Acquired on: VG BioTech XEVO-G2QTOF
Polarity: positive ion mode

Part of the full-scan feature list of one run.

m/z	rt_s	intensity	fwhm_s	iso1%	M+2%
516.127	163	3.2e2	11	-	-
690.185	163	2.4e2	6	-	-
501.134	163	2.2e2	8	-	-
1471.322	163	1.7e2	8	-	-
288.015	164	4.2e2	6	-	-
408.009	164	2.6e2	14	-	-
377.093	164	2.3e2	9	-	-
871.253	164	2.2e2	8	-	-
409.020	164	2.0e2	7	-	-
872.258	164	2.0e2	6	-	-
726.201	164	1.6e2	7	-	-
748.148	164	1.5e2	8	-	-
1470.301	164	1.3e2	11	-	-
518.132	167	3.5e2	6	-	-
747.170	167	2.5e2	5	-	-
711.201	167	2.4e2	5	-	-
182.982	167	1.8e2	17	-	-
382.062	167	1.6e2	4	-	-
295.059	167	1.4e2	9	-	-
130.966	167	4.8e2	17	-	-
154.989	167	2.2e2	6	-	-
710.182	167	2.2e2	9	-	-
498.013	167	2.0e2	7	-	-
489.136	167	1.5e2	6	-	-
531.150	168	5.1e2	3	-	-
158.001	168	3.6e2	16	-	-
693.207	168	3.4e2	14	-	-
707.170	168	3.1e2	14	-	-
209.089	168	2.6e2	3	-	-
169.975	168	2.5e2	6	-	-
913.298	168	2.1e2	4	-	-
393.070	168	1.8e2	4	-	-
531.117	168	1.6e2	15	-	-
609.302	169	1.5e2	3	-	-
146.060	169	6.0e2	4	-	-
281.101	169	4.3e2	4	-	-
128.951	169	3.9e2	11	-	-
689.185	169	2.5e2	4	-	-
111.020	169	2.4e2	12	-	-
159.090	169	2.1e2	4	-	-
186.954	169	1.8e2	13	-	-
175.061	169	1.7e2	6	-	-
113.963	169	1.5e2	7	-	-
723.223	170	3.3e2	3	-	-
449.040	170	2.8e2	2	-	-
137.059	170	2.4e2	5	-	-
327.107	170	5.8e2	4	-	-
177.055	170	5.2e2	8	-	-
135.080	170	4.6e2	3	-	-
343.086	170	4.4e2	5	-	-
705.203	170	2.7e2	4	-	-
157.047	170	2.5e2	4	-	-
164.072	170	2.4e2	4	-	-
121.063	170	2.1e2	2	-	-
192.062	170	1.7e2	4	-	-
369.117	170	1.7e2	4	-	-
147.063	170	1.7e2	4	-	-
338.091	170	1.5e2	4	-	-
710.209	171	4.4e2	4	-	-
135.044	171	3.4e2	3	-	-
356.109	172	3.1e2	6	-	-
692.173	172	3.1e2	7	-	-
199.988	172	1.6e2	4	-	-
371.093	172	1.6e2	5	-	-
115.076	172	1.3e2	14	-	-
202.951	172	3.4e2	12	-	-
171.993	172	2.5e2	10	-	-
127.075	172	2.4e2	5	-	-
353.082	172	2.4e2	7	-	-
151.037	172	2.2e2	6	-	-
191.080	172	1.9e2	5	-	-
396.127	172	1.6e2	3	-	-
323.129	173	2.2e2	3	-	-
158.004	175	3.4e2	21	-	-
811.162	175	2.5e2	7	-	-
723.174	175	2.1e2	4	-	-
382.064	175	2.0e2	9	-	-
723.215	175	1.7e2	5	-	-
414.070	175	1.6e2	7	-	-
169.983	175	1.3e2	6	-	-
518.153	176	2.5e2	6	-	-
1481.411	176	1.4e2	5	-	-
611.152	176	4.7e2	6	-	-
689.171	176	2.4e2	10	-	-
628.146	176	2.1e2	4	-	-
349.130	176	1.7e2	3	-	-
333.042	176	1.6e2	5	-	-
706.168	176	1.5e2	10	-	-
499.115	176	1.4e2	13	-	-
295.064	176	1.4e2	7	-	-
288.149	177	1.8e2	6	-	-
763.115	177	1.6e2	5	-	-
811.184	177	1.5e2	4	-	-
531.119	177	1.3e2	8	-	-
407.143	178	2.4e2	4	-	-
386.212	178	2.2e2	5	-	-
612.163	178	2.1e2	6	-	-
509.217	178	2.0e2	4	-	-
145.051	178	1.8e2	3	-	-
301.038	178	1.5e2	4	-	-
407.136	178	3.3e2	5	-	-
693.185	178	2.1e2	4	-	-
499.134	179	1.6e2	2	-	-
169.090	179	1.3e2	2	-	-
387.205	179	4.0e2	4	-	-
154.993	179	1.9e2	5	-	-
346.130	179	1.7e2	4	-	-
193.075	180	1.3e2	6	-	-
111.018	180	2.3e2	7	-	-
323.119	180	2.0e2	2	-	-
499.124	180	1.9e2	10	-	-
186.962	180	1.5e2	6	-	-
325.073	180	4.2e2	6	-	-
139.038	180	3.7e2	3	-	-
169.979	180	2.7e2	4	-	-
180.101	180	2.1e2	2	-	-
127.073	180	1.5e2	9	-	-
130.161	181	2.2e2	3	-	-
325.048	181	1.6e2	8	-	-
516.115	181	1.6e2	7	-	-
197.081	183	4.2e2	5	-	-
443.227	183	3.7e2	5	-	-
761.213	183	2.5e2	13	-	-
499.190	183	2.0e2	7	-	-
213.125	183	1.4e2	7	-	-
149.931	183	1.3e2	13	-	-
209.154	185	5.0e2	7	-	-
173.133	185	4.2e2	8	-	-
353.088	186	6.1e2	9	-	-
354.092	186	4.4e2	8	-	-
128.947	186	2.0e2	7	-	-
583.109	186	1.4e2	5	-	-
705.195	186	1.4e2	10	-	-
965.258	187	3.0e2	4	-	-
400.160	187	2.5e2	9	-	-
371.099	187	1.7e2	8	-	-
449.041	187	1.5e2	11	-	-
181.048	188	3.6e2	12	-	-
461.223	188	2.6e2	9	-	-
166.057	188	2.2e2	7	-	-
225.150	188	2.1e2	13	-	-
613.159	189	5.1e2	6	-	-
372.158	189	4.0e2	6	27	-
398.199	189	3.9e2	6	-	-
795.195	189	3.2e2	6	-	-
335.125	189	2.7e2	7	-	-
426.240	189	1.3e2	5	-	-
227.166	191	3.1e2	6	-	-
919.303	191	2.3e2	6	-	-
219.105	192	2.9e2	7	-	-
710.209	192	2.0e2	7	-	-
182.982	192	1.7e2	10	-	-
167.103	193	2.5e2	4	-	-
127.076	193	2.3e2	4	-	-
422.140	193	1.6e2	11	-	-
423.131	193	1.6e2	8	-	-
496.225	193	1.4e2	5	-	-
515.123	193	1.4e2	7	-	-
518.142	193	1.3e2	6	-	-
414.172	193	4.9e2	4	-	-
495.214	193	4.9e2	4	-	-
512.022	193	3.7e2	4	-	-
186.056	193	3.6e2	4	-	-
440.157	193	3.1e2	6	-	-
463.053	193	2.6e2	4	-	-
468.035	193	1.8e2	4	-	-
343.080	193	1.4e2	6	-	-
325.068	194	3.3e2	6	-	-
207.137	194	1.4e2	7	-	-
709.191	195	4.9e2	5	-	-
425.132	196	2.7e2	5	-	-
707.170	196	1.5e2	11	-	-
165.091	196	1.4e2	10	-	-
125.096	196	1.4e2	9	-	-
456.072	196	4.9e2	4	-	-
416.700	196	3.5e2	4	-	-
443.118	196	3.3e2	4	-	-
457.073	196	2.5e2	4	-	-
308.088	196	2.4e2	8	-	-
153.090	196	1.8e2	6	-	-
225.147	196	1.5e2	5	-	-
295.100	197	3.9e2	5	-	-
163.059	197	1.6e2	3	-	-
141.089	197	1.5e2	4	-	-
130.008	199	2.6e2	8	-	-
154.992	199	1.6e2	8	-	-
374.143	199	5.8e2	4	-	-
206.082	199	2.4e2	4	-	-
146.060	199	2.2e2	4	-	-
131.049	199	2.1e2	1	-	-
402.171	199	1.4e2	6	-	-
302.124	199	3.3e2	4	-	-
314.066	199	2.5e2	3	-	-
111.021	199	2.2e2	14	-	-
343.171	199	2.1e2	4	-	-
396.077	199	2.0e2	5	-	-
379.105	199	1.9e2	1	-	-
129.053	199	1.9e2	6	-	-
175.086	199	1.6e2	4	-	-
167.106	199	1.6e2	3	-	-
157.050	200	2.6e2	2	-	-
481.180	200	2.6e2	1	-	-
194.059	200	1.7e2	3	-	-
626.308	200	1.5e2	4	-	-
410.030	200	1.5e2	6	-	-
375.068	201	4.9e2	2	-	-
389.157	201	2.7e2	4	-	-
199.131	201	1.9e2	7	-	-
429.033	201	1.6e2	3	-	-
209.118	201	1.5e2	6	-	-
193.157	201	1.3e2	2	-	-
225.113	201	1.3e2	2	-	-
127.111	201	2.2e2	3	-	-
181.122	201	1.6e2	4	-	-
147.930	201	1.4e2	11	-	-
171.021	201	3.6e2	3	-	-
393.077	201	2.3e2	3	-	-
139.041	201	1.9e2	3	-	-
173.016	201	1.9e2	3	-	-
705.201	201	1.4e2	6	-	-
179.107	201	1.4e2	5	-	-
141.958	202	3.0e2	3	-	-
691.183	202	1.9e2	3	-	-
461.186	202	1.4e2	3	-	-
176.150	202	3.6e2	2	-	-
186.956	202	3.3e2	17	-	-
606.271	202	2.1e2	2	-	-
950.285	202	2.0e2	3	-	-
147.930	202	1.4e2	11	-	-
624.289	203	5.8e2	3	-	-
429.172	203	2.1e2	3	-	-
155.142	203	1.7e2	4	-	-
387.195	203	1.5e2	2	-	-
624.277	203	4.6e2	2	-	-
110.020	203	4.6e2	2	-	-
709.207	203	3.4e2	2	-	-
171.102	203	3.0e2	4	-	-
182.984	203	2.7e2	12	-	-
195.994	203	1.5e2	5	-	-
167.143	204	5.1e2	3	-	-
355.103	204	4.5e2	6	-	-
393.061	204	3.9e2	3	-	-
519.245	204	2.6e2	3	-	-
419.698	204	2.4e2	6	-	-
121.099	204	1.8e2	4	-	-
149.133	204	1.6e2	3	-	-
143.039	204	2.4e2	7	-	-
442.122	204	2.2e2	3	-	-
153.091	204	2.1e2	4	-	-
411.198	204	1.7e2	4	-	-
353.094	204	1.6e2	3	-	-
758.223	205	3.5e2	4	-	-
133.102	205	2.9e2	6	-	-
434.281	205	2.4e2	4	-	-
433.150	205	1.8e2	4	-	-
838.383	205	1.8e2	2	-	-
148.062	205	1.6e2	8	-	-
225.076	205	5.9e2	3	-	-
709.195	205	3.9e2	4	-	-
442.134	205	2.8e2	5	-	-
184.983	205	1.5e2	3	-	-
510.260	205	1.5e2	5	-	-
319.045	205	4.9e2	3	-	-
240.158	205	2.6e2	5	-	-
179.035	205	2.2e2	6	-	-
111.020	206	4.0e2	5	-	-
371.201	206	3.6e2	5	-	-
510.275	206	2.5e2	6	-	-
171.991	206	2.1e2	8	-	-
355.097	206	1.9e2	9	-	-
169.124	206	1.3e2	5	-	-
154.990	207	2.4e2	7	-	-
193.159	207	2.0e2	5	-	-
949.273	207	1.9e2	6	-	-
153.126	207	1.9e2	5	-	-
325.072	208	3.0e2	4	-	-
121.100	208	2.2e2	4	-	-
125.096	208	1.3e2	11	-	-
330.194	209	5.3e2	6	-	-
165.128	209	4.9e2	5	-	-
147.117	209	3.8e2	6	-	-
95.086	209	2.9e2	4	-	-
128.950	209	2.8e2	14	-	-
283.056	209	2.7e2	3	-	-
517.138	209	2.2e2	7	-	-
165.088	209	2.2e2	5	-	-
433.253	209	2.2e2	3	-	-
826.313	209	1.8e2	3	-	-
341.133	209	1.5e2	5	-	-
295.099	209	1.5e2	7	-	-
113.060	209	5.0e2	4	-	-
440.114	209	4.4e2	5	-	-
163.108	209	4.3e2	5	-	-
499.186	209	3.6e2	3	-	-
123.081	209	3.0e2	4	-	-
119.084	209	2.4e2	6	-	-
608.285	209	1.8e2	5	-	-
147.114	210	3.9e2	5	-	-
165.092	210	2.6e2	7	-	-
499.202	210	1.8e2	5	-	-
289.066	210	1.6e2	4	-	-
127.037	210	1.8e2	3	-	-
185.115	210	1.7e2	6	-	-
499.192	211	3.6e2	3	-	-
127.075	211	1.8e2	4	-	-
199.131	211	1.4e2	3	-	-
171.108	211	1.3e2	3	-	-
107.085	211	2.7e2	4	-	-
215.075	212	2.4e2	3	-	-
167.108	212	1.5e2	14	-	-
734.309	212	2.2e2	4	-	-
626.303	213	4.8e2	5	58	-
359.168	213	5.3e2	3	-	-
109.100	213	1.5e2	9	-	-
179.071	213	2.7e2	5	-	-
528.271	214	1.8e2	3	-	-
183.099	214	1.5e2	5	-	-
421.146	214	2.8e2	3	-	-
373.128	214	2.3e2	6	-	-
436.097	214	1.9e2	3	-	-
343.116	214	1.8e2	3	-	-
113.960	214	1.4e2	5	-	-
469.131	214	1.3e2	4	-	-
485.109	216	6.1e2	3	-	-
757.236	216	3.0e2	5	-	-
202.949	216	1.8e2	6	-	-
359.148	216	1.6e2	4	-	-
169.978	216	3.3e2	5	-	-
153.054	216	2.5e2	3	-	-
464.175	216	1.6e2	3	-	-
520.183	216	1.6e2	1	-	-
295.102	216	3.8e2	3	-	-
434.218	216	2.8e2	3	-	-
186.951	216	1.4e2	4	-	-
480.149	216	1.3e2	2	-	-
409.117	217	3.2e2	4	-	-
319.114	217	2.8e2	2	-	-
224.162	217	2.7e2	4	-	-
129.127	217	1.6e2	2	-	-
409.124	217	4.1e2	3	-	-
627.147	217	2.6e2	4	-	-
171.993	217	2.5e2	8	-	-
230.181	217	1.4e2	1	-	-
144.082	217	1.3e2	3	-	-
480.171	217	3.7e2	5	-	-
319.044	217	2.4e2	2	-	-
343.124	217	1.4e2	4	-	-
265.104	217	1.4e2	2	-	-
156.966	217	1.3e2	4	-	-
209.154	217	1.8e2	3	-	-
181.053	217	1.3e2	2	-	-
368.179	218	3.3e2	3	-	-
158.002	218	5.6e2	23	-	-
130.965	218	4.6e2	4	-	-
130.007	218	2.6e2	2	-	-
181.122	218	2.0e2	2	-	-
184.982	218	1.9e2	2	-	-
169.120	218	1.3e2	9	-	-
409.129	218	4.7e2	3	-	-
384.224	218	4.5e2	3	16	-
387.209	218	2.2e2	5	-	-
757.207	218	1.8e2	3	-	-
225.149	218	1.8e2	1	-	-
518.134	219	4.0e2	3	-	-
149.931	219	1.8e2	3	-	-
378.118	219	1.4e2	3	-	-
177.112	219	2.5e2	3	-	-
202.952	219	2.4e2	3	-	-
182.987	219	2.3e2	4	-	-
112.018	219	2.2e2	3	-	-
378.127	219	2.0e2	2	-	-
355.120	219	1.9e2	4	-	-
373.072	219	1.4e2	3	-	-
348.054	219	1.4e2	2	-	-
99.080	219	1.3e2	3	-	-
308.094	219	1.3e2	3	-	-
356.191	219	3.4e2	3	-	-
297.077	219	3.0e2	3	-	-
533.134	219	2.6e2	2	-	-
181.046	219	2.4e2	2	-	-
479.187	219	2.3e2	3	-	-
117.091	219	2.3e2	2	-	-
509.170	219	1.5e2	5	-	-
510.178	219	1.4e2	3	-	-
533.129	220	2.9e2	4	-	-
502.184	220	2.7e2	4	-	-
171.136	220	1.6e2	3	-	-
626.298	220	1.5e2	3	-	-
387.203	220	3.3e2	5	-	-
534.136	220	2.4e2	3	-	-
154.992	220	2.0e2	4	-	-
171.151	220	1.4e2	2	-	-
734.326	221	6.1e2	2	-	-
443.296	221	5.6e2	3	-	-
189.129	221	2.2e2	2	-	-
241.145	221	2.0e2	2	-	-
111.985	221	1.4e2	1	-	-
462.229	221	1.3e2	4	-	-
373.065	221	4.2e2	4	-	-
330.194	221	4.0e2	4	-	-
